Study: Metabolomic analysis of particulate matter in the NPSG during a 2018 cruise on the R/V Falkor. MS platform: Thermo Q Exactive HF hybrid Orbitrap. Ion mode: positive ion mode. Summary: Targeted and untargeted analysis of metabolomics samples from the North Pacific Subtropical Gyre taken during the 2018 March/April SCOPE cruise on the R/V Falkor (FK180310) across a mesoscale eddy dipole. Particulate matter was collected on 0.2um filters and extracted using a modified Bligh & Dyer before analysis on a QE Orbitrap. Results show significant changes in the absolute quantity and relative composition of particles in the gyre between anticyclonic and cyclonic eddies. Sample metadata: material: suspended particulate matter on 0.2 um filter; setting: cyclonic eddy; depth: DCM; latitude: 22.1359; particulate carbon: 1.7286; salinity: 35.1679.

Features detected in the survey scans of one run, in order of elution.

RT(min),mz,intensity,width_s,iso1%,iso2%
19.09,195.974,1.5e5,276,-,-
19.09,102.022,1.2e5,302,-,-
19.09,236.953,9.4e4,117,-,-
19.09,101.985,7.2e4,374,-,-
19.09,345.916,4.9e4,126,-,-
19.09,130.933,4.4e4,246,-,-
19.09,237.954,4.4e4,100,-,-
19.09,173.117,3.9e4,43,-,-
19.09,249.185,3.7e4,31,-,-
19.09,138.066,3.4e4,41,-,-
19.11,179.997,4.9e4,206,-,-
19.12,239.964,4.9e4,119,-,-
19.18,303.959,6.3e4,77,-,-
19.18,119.069,3.4e4,40,-,-
19.24,127.112,3.6e4,8,-,-
19.26,118.035,1.3e5,244,-,-
19.26,136.022,4.7e4,40,-,-
19.26,279.159,3.4e4,23,-,-
19.27,237.001,4.5e4,138,-,-
19.29,152.036,7.5e4,212,-,-
19.29,222.057,4.0e4,8,-,-
19.29,85.065,3.6e4,100,-,-
19.30,173.081,4.3e4,169,-,-
19.30,245.969,3.7e4,28,-,-
19.32,95.050,7.2e4,52,-,-
19.34,142.123,3.9e4,46,-,-
19.37,136.971,3.6e4,7,-,-
19.41,139.988,4.5e4,37,-,-
19.41,184.057,3.6e4,18,-,-
19.47,302.925,8.8e4,63,-,-
19.50,222.953,6.1e4,97,-,-
19.50,178.986,3.7e4,29,-,-
19.52,261.946,8.8e4,105,-,-
19.52,193.002,3.4e4,26,-,-
19.54,220.990,4.9e4,84,-,-
19.57,116.002,2.2e5,351,-,-
19.57,112.084,3.8e4,58,-,-
19.57,105.954,3.4e4,73,-,-
19.58,368.897,6.4e4,50,-,-
19.58,95.050,6.3e4,14,-,-
